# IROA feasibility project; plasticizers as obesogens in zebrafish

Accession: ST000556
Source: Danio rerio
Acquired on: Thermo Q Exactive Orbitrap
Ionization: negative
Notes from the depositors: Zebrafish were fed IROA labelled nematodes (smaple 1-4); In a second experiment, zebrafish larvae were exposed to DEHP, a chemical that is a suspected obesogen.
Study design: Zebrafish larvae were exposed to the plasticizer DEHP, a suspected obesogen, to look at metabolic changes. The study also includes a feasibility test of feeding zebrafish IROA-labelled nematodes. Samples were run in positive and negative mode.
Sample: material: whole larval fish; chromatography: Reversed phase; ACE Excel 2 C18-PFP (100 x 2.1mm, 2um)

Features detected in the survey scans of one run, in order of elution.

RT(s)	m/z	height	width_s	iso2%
398	78.958	2.3e4	73	-
398	219.088	2.0e4	2	-
398	92.007	6.0e4	2	-
398	112.989	3.7e4	4	-
398	222.063	2.0e4	2	-
398	199.007	3.4e4	4	-
399	135.020	3.0e4	72	-
399	88.901	2.9e4	2	-
400	230.114	1.1e5	2	-
400	222.096	5.0e4	2	-
400	469.069	2.3e4	2	-
400	92.025	1.3e5	3	-
400	153.030	7.2e4	79	-
400	86.024	6.7e4	96	-
401	100.040	3.8e4	79	-
401	572.116	2.0e4	1	-
401	117.030	2.5e4	27	-
401	164.057	2.1e4	2	-
401	74.024	2.4e4	60	-
401	226.047	2.7e4	46	-
402	126.019	5.6e4	75	-
402	183.040	3.4e4	49	-
402	159.041	3.3e4	70	-
402	109.004	2.8e4	78	-
402	92.007	6.7e4	3	-
402	146.046	3.0e4	77	-
402	302.083	2.5e4	2	-
402	234.096	1.5e5	2	-
402	88.965	5.8e4	4	-
402	310.102	4.1e4	2	-
402	241.111	3.8e4	2	-
402	178.977	3.3e4	120	-
404	625.093	3.7e4	2	-
404	144.066	3.2e4	3	-
404	92.025	1.2e5	5	-
404	89.075	7.7e4	3	-
404	187.061	4.1e4	3	-
404	88.902	3.7e4	2	-
404	89.024	4.4e4	24	-
404	255.048	2.2e4	2	-
405	88.899	5.6e4	4	-
405	155.991	4.9e4	97	-
406	99.019	1.2e5	78	-
406	95.025	5.8e4	16	-
406	92.007	6.4e4	4	-
406	167.046	2.2e4	53	-
406	310.102	3.6e4	2	-
406	201.051	2.0e4	20	-
406	241.111	4.6e4	2	-
407	563.150	3.2e4	2	-
407	185.057	2.6e4	56	-
408	225.038	2.5e4	2	-
408	258.146	2.3e4	2	-
409	229.083	2.3e4	2	-
409	246.109	1.1e5	2	-
409	238.091	3.1e4	2	-
409	182.057	4.6e4	75	-
409	124.028	3.7e4	91	-
409	530.129	2.7e4	2	-
409	237.085	2.4e4	2	-
409	92.007	6.7e4	4	-
410	187.108	3.8e4	2	-
410	92.025	1.2e5	4	-
410	128.035	3.6e4	97	-
410	131.046	2.8e4	69	-
410	112.015	2.2e4	62	-
410	98.024	1.5e5	98	-
411	88.965	5.0e4	3	-
411	136.932	2.0e4	65	-
411	198.894	2.1e4	13	-
412	272.125	2.1e4	2	-
412	89.075	3.8e4	2	-
412	236.042	2.7e4	2	-
412	88.901	2.3e4	3	-
413	242.114	7.6e4	3	-
413	234.096	3.7e4	3	-
413	129.031	8.3e4	92	-
413	150.031	3.8e4	74	-
413	230.114	1.0e5	2	-
413	97.040	7.0e4	109	-
413	222.096	4.7e4	2	-
414	127.040	9.0e4	3	-
414	143.046	6.4e4	90	-
414	198.052	3.3e4	72	-
414	173.056	2.4e4	64	-
415	88.965	4.8e4	8	-
415	89.075	4.8e4	2	-
415	168.041	4.5e4	71	-
415	217.962	2.5e4	55	-
415	124.015	1.9e4	30	-
415	95.025	7.3e4	49	-
416	107.025	1.2e5	96	-
416	92.025	1.2e5	17	-
416	570.134	8.1e4	2	-
416	235.070	5.3e4	2	-
416	302.050	2.4e4	2	-
417	111.020	1.5e5	102	-
417	238.094	1.0e5	2	-
417	108.020	9.5e4	106	-
417	123.020	9.3e4	91	-
417	180.041	5.6e4	79	-
417	237.086	5.4e4	2	-
417	304.067	4.2e4	2	-
417	156.041	3.4e4	73	-
417	210.052	3.3e4	50	-
417	184.036	2.5e4	55	-
417	137.036	1.3e5	91	-
417	91.030	2.6e4	57	-
417	293.115	4.4e4	2	-
418	554.139	7.3e4	2	-
419	250.091	4.1e4	2	-
419	416.583	3.2e4	2	-
419	87.019	2.0e4	110	-
419	258.109	7.4e4	2	-
419	88.899	3.8e4	1	-
420	88.965	4.4e4	3	-
420	384.078	9.3e4	2	-
420	530.130	5.4e4	2	-
420	152.978	5.4e4	166	-
420	235.070	3.7e4	2	-
420	424.041	1.9e4	2	-
420	362.072	1.1e5	2	-
421	194.056	3.4e4	65	-
421	209.068	2.1e4	53	-
421	231.087	4.2e4	2	-
421	166.051	3.8e4	2	-
421	176.046	2.4e4	63	-
422	101.035	2.2e4	45	-
422	112.999	7.4e4	29	-
422	229.003	2.8e4	2	-
422	167.032	6.2e4	2	-
422	213.038	2.7e4	2	-
423	171.012	4.0e4	2	-
423	89.010	4.0e4	6	-
423	88.899	3.4e4	5	-
424	92.007	7.3e4	19	-
424	89.075	4.3e4	5	-
424	88.902	2.1e4	2	-
425	88.965	4.2e4	11	-
425	129.056	9.2e4	2	-
425	197.043	3.4e4	2	-
426	221.093	4.5e4	2	-
427	112.989	5.1e4	32	-
427	162.839	3.1e4	36	-
427	227.104	2.3e4	2	-
427	217.108	2.2e4	2	-
427	173.046	2.2e4	3	-
428	209.009	2.2e4	2	-
428	139.051	3.9e4	64	-
429	152.047	1.5e5	89	-
429	178.062	2.3e4	43	-
429	137.047	1.9e4	55	-
430	162.031	1.9e4	34	-
430	120.020	2.1e4	62	-
430	146.036	1.9e4	52	-
430	89.075	3.7e4	1	-
431	92.025	1.1e5	12	-
431	116.035	1.0e5	124	-
431	110.036	6.8e4	112	-
431	155.046	6.2e4	83	-
431	110.025	5.4e4	83	-
431	179.057	3.4e4	66	-
431	112.040	2.3e4	52	-
431	157.062	2.1e4	48	-
431	184.072	2.1e4	56	-
431	231.087	3.9e4	2	-
432	545.129	7.7e4	2	-
432	378.919	2.5e4	36	-
432	181.992	2.1e4	4	-
433	92.007	6.8e4	6	-
433	372.902	2.0e4	36	-
433	88.966	2.7e4	2	-
434	88.899	2.3e4	2	-
434	219.088	6.4e4	2	-
434	144.066	4.8e4	4	-
434	228.034	2.6e4	2	-
434	176.952	2.0e4	61	-
435	197.963	2.0e4	29	-
435	119.025	3.2e4	78	-
436	112.989	4.8e4	14	-
436	201.077	3.3e4	7	-
437	231.087	4.6e4	2	-
437	128.959	1.9e4	49	-
437	221.068	1.9e4	55	-
437	127.996	1.9e4	14	-
438	160.842	3.4e4	65	-
438	245.103	8.2e4	2	-
438	189.983	2.9e4	4	-
438	129.976	2.8e4	28	-
438	84.028	2.2e4	68	-
438	143.071	1.5e5	2	-
438	187.061	1.3e5	2	-
439	673.269	2.3e4	2	-
439	255.048	2.3e4	2	-
439	157.051	2.3e4	3	-
439	316.947	2.2e4	37	-
440	89.009	2.7e4	4	-
441	89.075	3.2e4	2	-
441	88.899	2.6e4	4	-
441	245.103	7.0e4	2	-
